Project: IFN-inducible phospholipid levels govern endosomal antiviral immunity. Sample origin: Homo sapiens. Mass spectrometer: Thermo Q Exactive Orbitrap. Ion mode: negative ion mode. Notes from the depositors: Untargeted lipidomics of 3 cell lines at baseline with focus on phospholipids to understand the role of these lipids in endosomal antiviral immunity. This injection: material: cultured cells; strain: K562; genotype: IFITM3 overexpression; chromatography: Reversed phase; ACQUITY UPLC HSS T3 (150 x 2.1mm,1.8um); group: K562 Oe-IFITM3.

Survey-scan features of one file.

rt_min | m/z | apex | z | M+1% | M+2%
9.25 | 790.599 | 5.0e3 | - | - | -
9.25 | 223.935 | 4.8e3 | - | - | -
9.26 | 473.308 | 3.1e4 | 1 | 42 | -
9.26 | 838.561 | 6.7e3 | - | - | -
9.26 | 181.098 | 6.4e3 | - | - | -
9.27 | 408.192 | 6.4e3 | - | - | -
9.29 | 180.879 | 6.0e3 | - | - | -
9.29 | 158.978 | 4.5e3 | - | - | -
9.30 | 333.230 | 1.8e4 | - | - | -
9.30 | 535.388 | 5.8e3 | - | - | -
9.30 | 315.895 | 4.6e3 | - | - | -
9.30 | 224.933 | 4.4e3 | - | - | -
9.30 | 370.952 | 4.3e3 | - | - | -
9.31 | 485.351 | 1.2e4 | - | - | -
9.31 | 293.250 | 8.2e3 | - | - | -
9.31 | 470.270 | 4.4e3 | - | - | -
9.32 | 355.287 | 2.8e4 | 1 | 26 | -
9.32 | 353.217 | 6.2e3 | - | - | -
9.32 | 239.130 | 5.3e3 | - | - | -
9.32 | 223.134 | 5.1e3 | - | - | -
9.32 | 236.978 | 4.8e3 | - | - | -
9.33 | 409.247 | 1.6e4 | - | - | -
9.33 | 257.177 | 7.3e3 | - | - | -
9.33 | 473.284 | 7.3e3 | - | - | -
9.33 | 1165.991 | 7.1e3 | - | - | -
9.33 | 166.087 | 6.9e3 | - | - | -
9.33 | 271.942 | 5.4e3 | - | - | -
9.33 | 211.109 | 5.4e3 | - | - | -
9.33 | 1480.991 | 4.3e3 | - | - | -
9.33 | 342.201 | 4.2e3 | - | - | -
9.34 | 363.253 | 2.3e4 | 1 | 31 | -
9.34 | 613.526 | 1.8e4 | 1 | 55 | -
9.34 | 366.228 | 1.6e4 | 1 | 29 | -
9.34 | 327.255 | 8.2e3 | - | - | -
9.34 | 476.327 | 7.0e3 | - | - | -
9.34 | 457.212 | 6.4e3 | - | - | -
9.34 | 524.095 | 5.3e3 | - | - | -
9.34 | 805.584 | 5.1e3 | - | - | -
9.34 | 217.854 | 4.6e3 | - | - | -
9.34 | 481.125 | 4.1e3 | - | - | -
